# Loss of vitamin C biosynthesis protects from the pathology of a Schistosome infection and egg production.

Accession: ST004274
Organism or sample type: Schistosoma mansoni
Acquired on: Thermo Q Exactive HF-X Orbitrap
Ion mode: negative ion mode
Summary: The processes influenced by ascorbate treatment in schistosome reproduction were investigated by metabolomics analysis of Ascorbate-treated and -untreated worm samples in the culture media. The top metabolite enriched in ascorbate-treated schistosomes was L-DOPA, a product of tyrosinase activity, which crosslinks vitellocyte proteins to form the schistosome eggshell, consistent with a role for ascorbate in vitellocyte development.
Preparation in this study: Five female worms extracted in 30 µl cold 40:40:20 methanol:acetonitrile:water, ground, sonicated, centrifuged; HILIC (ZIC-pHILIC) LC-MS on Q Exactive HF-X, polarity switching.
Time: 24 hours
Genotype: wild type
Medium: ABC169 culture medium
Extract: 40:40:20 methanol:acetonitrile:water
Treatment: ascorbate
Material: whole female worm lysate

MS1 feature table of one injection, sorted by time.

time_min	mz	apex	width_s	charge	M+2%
8.00	140.012	1.8e5	11	-	-
8.00	181.064	1.6e5	15	-	-
8.00	377.077	1.6e5	16	-	-
8.00	214.833	1.6e5	18	-	-
8.00	175.044	1.4e5	11	-	-
8.00	89.011	1.4e5	11	-	-
8.00	177.032	1.3e5	18	-	-
8.00	260.089	1.2e5	10	-	-
8.00	350.080	1.2e5	15	-	-
8.00	150.031	1.0e5	10	-	-
8.02	181.050	1.1e6	25	-	-
8.02	175.029	8.0e5	15	-	-
8.02	358.047	5.9e5	10	-	-
8.02	181.039	5.5e5	6	-	-
8.02	181.059	4.2e5	10	-	-
8.02	373.072	3.9e5	24	-	-
8.02	379.092	3.6e5	17	-	-
8.02	181.030	3.2e5	14	-	-
8.02	175.037	2.7e5	9	-	-
8.02	181.034	2.7e5	12	-	-
8.02	253.002	2.5e5	23	-	-
8.02	175.010	1.9e5	23	-	-
8.02	89.015	1.6e5	17	-	-
8.02	212.835	1.6e5	12	-	-
8.02	118.014	1.3e5	7	-	-
8.02	175.092	1.2e5	9	-	-
8.02	153.030	1.2e5	16	-	-
8.02	198.954	1.1e5	32	-	-
8.04	180.037	2.4e6	20	-	-
8.04	249.055	2.2e6	9	1	5
8.04	101.025	1.0e6	7	-	-
8.04	364.060	3.9e5	11	-	-
8.04	171.078	3.4e5	10	-	-
8.04	356.074	2.1e5	14	-	-
8.04	323.092	1.7e5	8	-	-
8.04	71.014	1.7e5	27	-	-
8.04	136.863	1.6e5	12	-	-
8.04	423.095	1.1e5	9	-	-
8.04	77.883	1.0e5	14	-	-
8.05	119.017	2.3e6	12	-	-
